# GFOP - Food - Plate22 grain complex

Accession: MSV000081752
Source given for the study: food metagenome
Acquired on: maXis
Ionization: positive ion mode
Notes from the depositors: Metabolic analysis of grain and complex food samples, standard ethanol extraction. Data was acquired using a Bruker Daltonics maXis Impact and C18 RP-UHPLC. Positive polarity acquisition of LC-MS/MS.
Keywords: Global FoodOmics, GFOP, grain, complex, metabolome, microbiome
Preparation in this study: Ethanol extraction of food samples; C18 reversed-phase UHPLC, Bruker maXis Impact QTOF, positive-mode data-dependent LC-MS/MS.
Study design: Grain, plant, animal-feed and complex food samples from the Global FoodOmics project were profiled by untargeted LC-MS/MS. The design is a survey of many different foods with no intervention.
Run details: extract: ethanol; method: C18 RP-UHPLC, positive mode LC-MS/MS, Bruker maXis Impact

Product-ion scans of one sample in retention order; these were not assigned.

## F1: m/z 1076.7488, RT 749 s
[[1076.7515,100] [1074.7550,2] [969.6498,3] [911.6407,3] [853.5849,3] [795.5452,2] [737.5017,3] [679.4722,2] [621.4120,2] [206.1408,2] [186.1240,2] [175.1314,3]]

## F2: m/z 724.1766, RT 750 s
[[685.4370,72] [680.4511,27] [679.4609,65] [621.4178,65] [583.8951,33] [583.3976,32] [563.3814,31] [554.8723,51] [554.3727,37] [525.8551,73] [525.3528,86] [505.3317,46] [496.8351,30] [496.3266,65] [467.8170,38] [467.3123,100] [447.2969,86] [438.7879,56] [438.2905,84] [429.2846,26] [409.2679,100] [389.2508,79] [380.7493,33] [380.2406,45] [371.2420,31] [342.2206,32] [313.1961,44] [186.1221,27]]

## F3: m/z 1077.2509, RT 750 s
[[1077.2516,100] [1075.7246,3] [1075.3000,2] [1074.7710,2] [969.6794,2] [853.5870,3] [796.5545,2] [795.5427,4] [737.4982,3] [679.4660,2] [621.4126,2] [563.3786,3] [447.2889,2] [233.1776,2] [215.1472,1] [175.1321,2]]

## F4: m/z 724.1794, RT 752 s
[[686.4376,27] [685.4370,56] [680.4637,25] [679.4587,50] [621.4172,32] [612.4155,24] [583.3922,42] [563.3727,63] [554.8676,38] [554.3773,59] [525.8497,29] [525.3475,69] [505.3401,46] [496.8349,67] [496.3224,75] [495.3250,26] [467.3108,88] [447.2916,63] [438.7955,34] [438.2869,100] [409.2679,88] [380.7510,46] [380.2430,51] [351.2297,31] [117.0922,46]]

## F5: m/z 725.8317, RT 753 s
[[725.8308,100] [685.4384,1] [679.4604,2] [621.4186,1] [612.9158,1] [612.4192,1] [583.3950,1] [563.3821,1] [554.8715,1] [554.3735,2] [525.8597,1] [525.3524,1] [505.3302,1] [496.8310,1] [496.3294,2] [467.8140,1] [467.3085,2] [447.2941,2] [438.7894,2] [438.2898,2] [409.7665,1] [409.2647,2] [389.2511,1] [380.2478,2] [371.2423,1] [351.2221,1] [331.2067,1] [313.1993,1]]

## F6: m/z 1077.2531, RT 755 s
[[1077.2543,100] [1074.2914,1] [911.6313,2] [853.5908,2] [796.5599,2] [795.5464,2] [737.5069,2] [679.4577,3] [621.4235,2] [564.3903,1] [563.3719,1] [505.3338,2] [389.2530,1] [355.0702,1] [175.1335,2] [157.1244,2] [157.1032,2]]

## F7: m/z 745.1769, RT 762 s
[[745.1780,100] [726.5117,5] [726.1843,5] [725.8333,5] [725.4921,12] [622.4973,8] [621.4865,26] [621.4235,5] [600.5073,4] [599.5093,8] [525.3536,4] [467.2513,4] [409.2633,4] [186.1241,4] [148.9968,36]]

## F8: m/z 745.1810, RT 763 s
[[745.1771,100] [737.5075,3] [726.1581,3] [725.8292,7] [725.4968,5] [622.4974,7] [621.4896,14] [600.5076,6] [599.5093,9] [505.3408,4] [467.2556,3] [438.2901,5] [409.7727,2] [409.2649,3] [389.2530,3] [380.2418,3] [148.9971,21]]

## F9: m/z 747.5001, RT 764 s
[[747.4946,16] [745.8463,38] [745.5142,81] [745.1777,100] [744.8412,94] [744.5023,6] [744.1631,5] [621.4850,13] [148.9975,17]]

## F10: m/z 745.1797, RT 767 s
[[745.1772,100] [737.4934,3] [725.8278,2] [679.4523,1] [623.4856,2] [622.4907,4] [621.4849,11] [600.5074,3] [599.5056,5] [583.3893,1] [525.3431,2] [496.8203,2] [496.3243,4] [467.8018,2] [467.3078,2] [467.2536,1] [447.2920,2] [438.7903,2] [438.2908,3] [409.2679,2] [380.7478,2] [380.2414,1] [371.2392,2] [351.2333,1] [322.2054,2] [186.1236,2] [157.1193,1] [148.9982,9]]

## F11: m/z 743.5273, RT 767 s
[[737.5093,14] [680.4650,14] [679.4617,18] [622.4936,30] [621.4858,88] [621.4331,16] [599.5065,58] [563.3825,16] [554.8663,16] [525.3507,19] [505.3408,17] [496.8343,14] [467.3186,27] [447.2950,28] [438.2853,27] [409.2638,34] [380.2517,27] [313.1971,24] [302.2120,14] [148.9970,100] [117.0897,14]]

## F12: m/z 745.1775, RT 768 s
[[745.1794,100] [737.5089,2] [679.4579,1] [622.4901,3] [622.4255,1] [621.4828,6] [621.4323,2] [600.5019,3] [599.5071,5] [583.8954,1] [554.3723,2] [525.8659,1] [525.3507,1] [496.8284,2] [496.3307,3] [487.3207,1] [467.3081,4] [467.2527,1] [447.2870,1] [438.7878,1] [438.2865,3] [409.2651,4] [389.2554,1] [380.2468,1] [351.2238,1] [186.1219,1] [157.1148,1] [148.9973,8]]

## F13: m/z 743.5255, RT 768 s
[[738.5176,21] [737.5137,34] [679.4694,25] [642.4506,17] [622.4886,29] [621.4868,100] [621.4225,24] [600.5019,30] [599.4970,66] [583.8967,19] [583.4011,24] [563.3943,31] [554.3776,42] [525.8519,20] [525.3474,22] [496.8259,25] [468.3173,23] [467.8083,33] [467.3085,37] [467.2563,28] [447.2950,32] [438.7888,42] [438.2904,64] [409.2625,27] [389.2521,27] [351.2250,25] [313.1962,21] [148.9971,79]]

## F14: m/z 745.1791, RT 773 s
[[745.1783,100] [737.4979,2] [679.4613,2] [622.4888,2] [622.4281,1] [621.4853,3] [621.4175,2] [600.5046,1] [599.5045,3] [583.3900,2] [554.3703,1] [525.8554,1] [525.3502,2] [505.3347,1] [496.8298,1] [496.3301,3] [467.8097,1] [467.3105,2] [467.2555,2] [447.2929,2] [438.2878,2] [409.2681,2] [389.2483,2] [380.2487,2] [351.2198,1] [313.1967,1] [233.1753,1] [148.9972,4]]

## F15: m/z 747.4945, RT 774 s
[[747.4974,4] [745.8462,36] [745.5128,66] [745.1777,100] [744.8431,79] [148.9974,4]]

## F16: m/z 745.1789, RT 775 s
[[745.1786,100] [737.4993,2] [679.4604,2] [622.4859,2] [621.4856,4] [621.4195,2] [600.5051,1] [599.5047,2] [554.8743,1] [554.3685,2] [525.3549,2] [505.3349,1] [496.8289,2] [496.3322,3] [467.8132,1] [467.3094,3] [467.2556,1] [447.2900,2] [438.7932,1] [438.2895,4] [409.7703,1] [409.2663,2] [389.2527,1] [380.2440,2] [371.2395,1] [351.2253,2] [148.9970,4] [117.0905,2]]

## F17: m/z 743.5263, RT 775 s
[[738.5126,27] [737.5043,59] [679.4599,35] [622.4995,22] [621.4848,91] [621.4199,51] [599.5053,68] [583.3964,27] [563.3765,42] [554.8690,30] [554.3720,27] [525.8505,34] [525.3517,48] [496.8302,22] [496.3298,72] [467.8096,43] [467.3069,100] [447.2886,50] [439.2831,23] [438.7873,31] [438.2877,55] [409.7662,31] [409.2652,51] [380.2471,39] [351.2256,30] [186.1227,21] [148.9969,83] [117.0922,31]]

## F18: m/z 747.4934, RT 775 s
[[745.8451,33] [745.5121,70] [745.1783,100] [744.8444,77]]

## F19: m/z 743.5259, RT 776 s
[[737.4980,71] [679.4638,34] [622.4222,23] [621.4843,90] [621.4254,42] [599.5047,58] [583.9012,24] [583.3928,28] [563.3846,31] [554.3759,28] [525.8474,38] [525.3499,55] [505.3328,38] [496.8277,45] [496.3332,61] [467.8123,42] [467.3082,93] [467.2520,25] [447.2932,45] [438.7941,28] [438.2864,67] [409.7706,32] [409.2668,61] [380.2501,29] [351.2243,46] [313.1989,28] [148.9960,100] [117.0926,30]]
